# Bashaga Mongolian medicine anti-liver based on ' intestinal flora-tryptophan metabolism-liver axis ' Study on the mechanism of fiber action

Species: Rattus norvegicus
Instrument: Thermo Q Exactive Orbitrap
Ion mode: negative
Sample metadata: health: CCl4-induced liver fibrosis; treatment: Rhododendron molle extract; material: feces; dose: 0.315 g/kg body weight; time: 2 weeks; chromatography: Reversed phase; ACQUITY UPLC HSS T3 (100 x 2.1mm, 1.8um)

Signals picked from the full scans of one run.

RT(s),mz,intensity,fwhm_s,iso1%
377,544.1763,1.3e5,11,-
377,403.2481,1.3e5,13,-
377,351.1845,1.3e5,11,-
377,345.2097,1.2e5,9,-
377,480.2233,1.1e5,9,-
377,532.2128,1.1e5,11,-
377,449.2432,1.1e5,15,-
377,481.1811,9.3e4,15,-
377,505.2638,8.8e4,13,-
377,619.2558,8.5e4,6,-
377,637.1398,7.8e4,13,-
377,142.8673,7.2e4,22,-
377,107.3471,4.1e4,9,-
377,555.2983,3.3e4,24,-
379,417.2280,3.3e5,13,30
379,423.1873,3.0e5,11,-
379,483.2775,1.8e5,11,-
379,492.2338,1.5e5,9,-
379,365.2329,1.3e5,15,-
379,663.3567,1.3e5,9,-
379,556.1194,9.6e4,13,-
379,243.1961,7.7e4,22,-
379,391.1617,5.2e4,13,-
381,225.9259,1.6e5,82,-
381,357.2281,6.9e4,17,-
381,377.2331,5.3e4,24,-
381,231.9430,4.1e4,48,-
381,431.2795,3.6e4,32,-
384,485.3269,5.8e5,11,30
384,455.3161,3.7e5,9,-
384,570.3041,1.6e5,9,-
384,431.1836,1.3e5,9,-
384,512.2992,1.1e5,9,-
384,462.3307,1.1e5,63,-
384,479.3739,8.7e4,26,-
384,531.2986,8.4e4,9,-
384,433.2955,7.0e4,13,-
384,351.2174,6.1e4,13,-
384,341.2330,5.2e4,15,-
384,306.8153,4.9e4,46,-
384,557.3133,4.8e4,17,-
384,543.2980,4.6e4,39,-
384,405.2290,4.0e4,19,-
384,445.2577,3.7e4,13,-
386,521.3479,4.9e5,11,38
386,535.1994,3.9e5,9,-
386,407.3276,3.8e5,9,-
386,643.3224,2.3e5,11,-
386,437.2401,2.1e5,11,-
386,485.2905,1.5e5,17,27
386,517.2950,1.4e5,15,-
386,427.2097,1.1e5,11,-
386,333.2069,1.0e5,15,-
386,578.1815,9.8e4,9,-
386,626.3324,9.3e4,11,-
386,368.2802,8.6e4,19,-
386,586.3144,7.7e4,15,-
386,339.2535,7.0e4,15,-
386,457.2569,6.9e4,9,-
386,550.1111,6.9e4,9,-
386,407.2108,6.9e4,11,-
386,436.2464,5.6e4,9,-
386,506.3202,4.9e4,15,-
386,570.3280,3.6e4,26,-
388,490.3250,1.4e5,11,-
388,379.2490,8.2e4,17,-
388,565.2830,7.1e4,17,-
388,343.2848,7.0e4,9,-
388,435.3107,6.7e4,11,-
388,136.9085,5.8e4,28,-
388,320.8858,5.6e4,22,-
388,552.1077,4.9e4,9,-
388,551.2679,4.2e4,43,-
388,147.9383,3.5e4,15,-
388,537.2523,3.2e4,11,-
390,469.2953,3.1e5,9,28
390,389.2002,3.1e5,11,21
390,659.3175,1.5e5,15,41
390,618.3038,7.6e4,13,-
390,496.4113,4.5e4,9,-
392,453.2313,5.5e5,11,26
392,549.3437,1.2e5,13,-
392,283.1912,6.5e4,15,-
392,921.4828,6.0e4,9,-
392,543.2627,5.9e4,11,-
392,977.5935,5.5e4,30,-
392,469.3158,4.8e4,44,-
392,465.2310,4.7e4,15,-
392,418.3055,4.7e4,9,-
394,433.2590,1.8e5,11,-
394,249.1128,1.3e5,9,-
394,476.3463,9.8e4,30,-
394,417.3005,9.4e4,13,-
394,363.2179,6.5e4,13,-
394,395.2103,6.2e4,9,-
394,249.8484,5.8e4,13,-
394,325.2018,4.4e4,13,-
394,112.9979,3.8e4,48,-
394,443.3010,3.8e4,15,-
394,469.2584,3.5e4,20,-
394,211.9460,3.4e4,15,-
396,388.3066,3.8e5,15,24
396,387.2538,3.2e5,11,24
396,499.3076,2.9e5,24,34
396,154.0624,1.2e5,9,-
396,176.8359,9.3e4,44,-
396,419.0390,8.6e4,9,-
396,127.8689,4.5e4,11,-
396,507.3684,4.3e4,24,-
396,381.2267,3.8e4,17,-
396,215.8678,3.4e4,11,-
396,251.8456,3.3e4,15,-
399,265.2171,1.9e5,20,21
399,417.2642,1.2e5,15,-
399,508.2914,1.0e5,9,-
399,191.1068,8.9e4,44,-
399,235.9255,7.7e4,50,-
399,383.1892,5.9e4,11,-
399,419.2438,4.7e4,11,-
399,551.3585,4.6e4,9,-
401,433.3319,4.8e5,9,21
401,503.3375,4.7e5,13,33
401,621.3997,2.8e5,9,-
401,539.2993,2.2e5,11,30
401,295.1546,1.7e5,7,-
401,617.2404,1.6e5,9,-
401,408.2514,9.9e4,13,-
401,504.3690,6.6e4,13,-
401,359.2802,5.4e4,11,-
401,518.3191,4.4e4,7,-
401,111.0186,3.7e4,31,-
401,332.1737,3.4e4,41,-
403,215.1644,2.1e5,9,-
403,194.0813,1.9e5,9,-
403,425.2457,1.0e5,13,-
403,405.2308,1.0e5,13,-
403,331.1911,7.4e4,13,-
403,467.3128,5.4e4,13,-
403,184.9014,4.1e4,43,-
403,105.9590,4.0e4,52,-
403,190.8576,3.8e4,69,-
405,287.2225,4.5e5,11,-
405,484.3023,4.5e5,9,21
405,309.2069,3.5e5,11,15
405,475.3430,2.5e5,52,-
405,212.8839,2.5e5,82,-
405,403.2483,2.4e5,11,-
405,523.2400,2.3e5,22,27
405,316.0822,1.4e5,9,-
405,350.2365,1.0e5,17,-
405,527.2672,7.1e4,26,-
405,541.3740,5.8e4,20,-
405,557.3504,5.5e4,28,-
405,251.2012,4.5e4,13,-
405,533.3480,4.0e4,11,-
405,196.9256,4.0e4,20,-
405,559.3270,3.2e4,17,-
407,383.3277,5.5e5,6,-
407,603.2617,5.3e5,13,33
407,435.2747,4.8e5,13,25
407,224.9081,4.7e5,59,-
407,847.6079,4.4e5,9,67
407,477.3583,3.9e5,15,-
407,506.2492,3.2e5,13,-
407,557.2565,2.8e5,9,40
407,618.1732,2.7e5,15,47
407,180.9179,2.5e5,54,-
407,542.3099,2.3e5,6,-
407,489.1942,2.0e5,13,31
407,620.2506,1.7e5,15,37
407,637.2417,1.5e5,13,-
407,917.6866,1.5e5,9,48
407,153.8988,1.5e5,17,-
407,610.2224,1.5e5,13,-
407,582.1959,1.5e5,9,-
407,602.2532,1.3e5,6,-
407,671.2492,1.3e5,13,-
407,587.2892,1.2e5,11,-
407,120.8975,1.1e5,56,-
407,593.3066,1.1e5,11,-
407,688.2398,1.0e5,11,-
407,458.3007,9.6e4,13,-
407,421.1896,9.3e4,13,-
407,467.3003,9.2e4,11,-
407,555.3327,8.4e4,13,-
407,639.2427,7.1e4,15,-
407,241.2163,6.8e4,9,-
407,915.6710,6.6e4,6,-
407,356.0468,6.0e4,31,-
407,550.1110,5.7e4,13,-
407,783.1709,5.4e4,9,-
407,601.2672,4.4e4,15,-
407,523.2718,3.8e4,17,-
410,266.1031,4.3e5,9,-
410,584.3201,2.6e5,9,29
410,469.2955,2.3e5,13,29
410,642.4658,2.0e5,30,23
410,197.8888,1.9e5,56,-
410,538.3143,1.3e5,9,31
410,449.2906,1.1e5,13,-
410,178.9148,1.0e5,13,-
410,584.1923,1.0e5,11,-
410,533.2573,9.0e4,9,-
410,199.8860,8.2e4,28,-
410,610.2962,6.5e4,9,-
410,556.2887,6.4e4,13,-
410,622.1657,6.3e4,13,-
410,155.8958,4.3e4,35,-
412,425.2905,1.4e5,26,-
412,455.2470,1.3e5,11,-
412,508.3358,8.4e4,17,-
412,146.9222,7.2e4,50,-
412,482.2961,6.6e4,26,-
412,581.1688,5.5e4,17,-
412,328.0518,4.8e4,20,-
412,465.3038,4.6e4,22,-
412,551.2678,3.6e4,13,-
412,563.3582,3.5e4,20,-
414,620.1907,1.7e5,13,-
414,455.2800,1.3e5,11,40
414,584.2133,1.2e5,9,-
414,371.1709,1.2e5,7,-
414,622.1862,1.2e5,11,-
414,465.2858,8.7e4,17,-
414,213.8823,8.5e4,54,-
414,467.2471,7.8e4,11,-
414,362.8750,6.7e4,50,-
414,395.2100,5.6e4,13,-
414,337.1687,4.9e4,13,-
414,198.8075,4.3e4,61,-
416,445.2956,4.2e5,11,29
416,537.3247,3.3e5,15,-
416,685.3641,3.2e5,11,44
416,389.1999,1.8e5,11,-
416,621.4002,1.5e5,9,-
416,481.3532,1.5e5,9,-
416,556.3484,1.4e5,31,-
416,329.2331,1.4e5,9,-
416,219.8447,1.3e5,22,-
416,247.8919,1.2e5,20,-
416,868.5389,1.1e5,9,55
416,221.8418,8.2e4,20,-
416,207.8360,7.1e4,20,-
416,702.3535,6.7e4,17,-
416,316.0171,6.6e4,9,-
416,591.2904,6.0e4,20,-
416,419.2801,5.8e4,17,-
416,563.2672,5.2e4,11,-
416,259.8159,5.0e4,41,-
416,314.8173,4.6e4,15,-
416,188.9322,4.5e4,17,-
416,197.9094,4.3e4,46,-
416,192.9279,4.0e4,22,-
416,299.2589,3.8e4,17,-
416,245.9033,3.4e4,13,-
418,510.3584,3.0e5,7,38
418,538.1870,2.9e5,9,26
418,222.8292,2.9e5,44,-
418,483.3114,2.9e5,11,-
418,224.8262,2.8e5,44,-
418,441.3003,2.3e5,11,-
418,491.2659,2.3e5,9,-
418,509.2950,1.8e5,20,-
418,427.2847,1.7e5,9,-
418,467.3377,1.6e5,24,-
418,490.3526,1.2e5,9,-
418,494.3565,7.8e4,17,-
418,125.8718,7.7e4,20,-
418,178.8330,7.7e4,56,-
418,243.1960,7.2e4,15,-
418,507.2537,7.1e4,17,-
418,127.8689,5.3e4,20,-
418,257.2119,5.2e4,13,-
418,207.9304,5.1e4,22,-
418,123.8933,4.7e4,84,-
418,426.2941,4.2e4,24,-
418,158.9774,4.1e4,48,-
418,176.0342,3.9e4,24,-
418,480.3775,3.8e4,11,-
418,215.8678,3.5e4,11,-
418,241.9112,3.4e4,11,-
418,447.2744,3.3e4,11,-
418,249.8916,3.2e4,13,-
420,213.9158,4.6e5,50,-
420,103.9188,3.2e5,50,-
420,587.3222,2.8e5,9,-
420,207.9178,2.3e5,52,-
420,209.9483,2.0e5,22,-
420,257.8188,1.6e5,46,-
420,104.9266,9.6e4,52,-
420,226.8233,9.4e4,20,-
420,324.8458,9.1e4,18,-
420,411.2148,6.9e4,11,-
420,218.8755,6.3e4,20,-
420,244.8964,6.1e4,18,-
420,249.8485,5.7e4,15,-
420,488.3091,5.6e4,11,-
420,297.8269,5.5e4,22,-
420,472.2736,5.0e4,9,-
420,467.2792,4.9e4,9,-
420,337.2383,4.5e4,20,-
420,525.3787,3.8e4,13,-
420,211.9459,3.6e4,13,-
420,353.8484,3.6e4,15,-
420,217.8769,3.5e4,15,-
423,473.3631,3.8e5,9,30
423,149.9119,3.4e5,52,-
423,323.2224,3.2e5,9,-
423,249.1491,3.1e5,9,-
423,239.9031,3.0e5,52,-
423,614.3301,2.7e5,9,-
423,237.2219,2.4e5,9,-
423,102.9473,2.4e5,59,-
423,201.8012,2.2e5,46,-
423,255.8217,1.9e5,44,-
423,240.9016,1.8e5,56,-
423,263.1650,1.6e5,9,-
423,193.9098,1.6e5,50,-
423,448.0870,1.5e5,9,-
423,307.8556,1.2e5,48,-
423,517.2983,1.0e5,9,-
423,527.3017,1.0e5,20,-
423,489.3585,1.0e5,13,-
423,205.8388,8.4e4,18,-
423,723.3793,7.5e4,15,-
423,338.8589,5.4e4,18,-
423,343.2486,5.4e4,9,-
423,246.8946,4.3e4,13,-
423,116.9194,4.2e4,24,-
423,518.3192,3.7e4,11,-
425,115.9193,3.6e5,28,-
425,549.3437,2.6e5,11,27
425,393.2645,2.3e5,11,-
425,501.3216,2.1e5,11,30
425,163.9277,1.8e5,52,-
425,336.8585,1.6e5,31,-
425,341.2329,1.3e5,9,-
425,451.3062,1.2e5,11,-
425,405.2640,9.9e4,9,-
425,179.8408,5.4e4,9,-
425,431.3160,5.1e4,18,-
425,640.4496,4.9e4,11,-
425,733.4269,3.8e4,13,-
427,501.2829,3.8e5,11,29
427,557.3116,3.6e5,9,-
427,309.2069,2.1e5,13,-
427,429.3005,1.8e5,7,-
427,347.2231,1.6e5,8,-
427,543.2573,1.6e5,7,-
427,201.9053,4.0e4,33,-
427,961.5974,3.6e4,15,-
427,157.8617,3.3e4,13,-
427,135.8935,3.3e4,15,-
433,643.3226,5.9e5,13,-
433,391.2156,5.0e5,13,-
433,422.2674,4.6e5,13,-
433,187.9407,4.6e5,8,-
433,500.2778,4.5e5,13,-
433,339.1995,3.4e5,63,-
433,735.4447,2.1e5,19,-
433,626.3329,1.8e5,13,-
433,451.2405,1.4e5,15,-
433,567.3878,1.2e5,15,-
435,532.2124,5.8e5,10,29
435,371.1889,5.8e5,8,-
435,126.9036,5.7e5,8,-
435,821.5321,5.6e5,10,-
435,511.2727,5.4e5,10,-
435,641.4626,5.0e5,37,-
435,474.2071,4.9e5,10,-
435,231.9310,4.6e5,10,-
435,487.1015,4.5e5,10,-
435,497.2931,4.4e5,10,-
435,401.2689,4.4e5,8,-
435,423.3114,4.4e5,6,-
435,195.8958,4.0e5,6,-
435,900.4889,2.7e5,10,-
435,553.3159,2.5e5,10,-
435,453.3218,2.4e5,15,-
435,493.2946,2.3e5,10,-
435,492.2346,2.0e5,10,-
435,499.3091,1.9e5,23,-
435,475.2471,1.8e5,15,-
435,311.1684,1.6e5,15,-
435,492.3410,1.6e5,17,-
435,885.5016,1.5e5,10,-
435,537.3785,1.5e5,17,-
435,375.1794,1.4e5,13,-
435,407.2791,1.3e5,15,-
435,136.8619,1.3e5,128,-
435,248.9211,1.2e5,19,-
435,123.9007,9.8e4,154,-
437,508.1995,5.1e5,13,-
437,554.1234,4.2e5,17,38
437,517.1549,4.2e5,13,-
437,539.2154,2.8e5,15,-
437,544.1763,2.8e5,10,-
437,863.6009,2.4e5,10,-
437,513.2885,2.3e5,13,-
437,511.3077,2.3e5,15,-
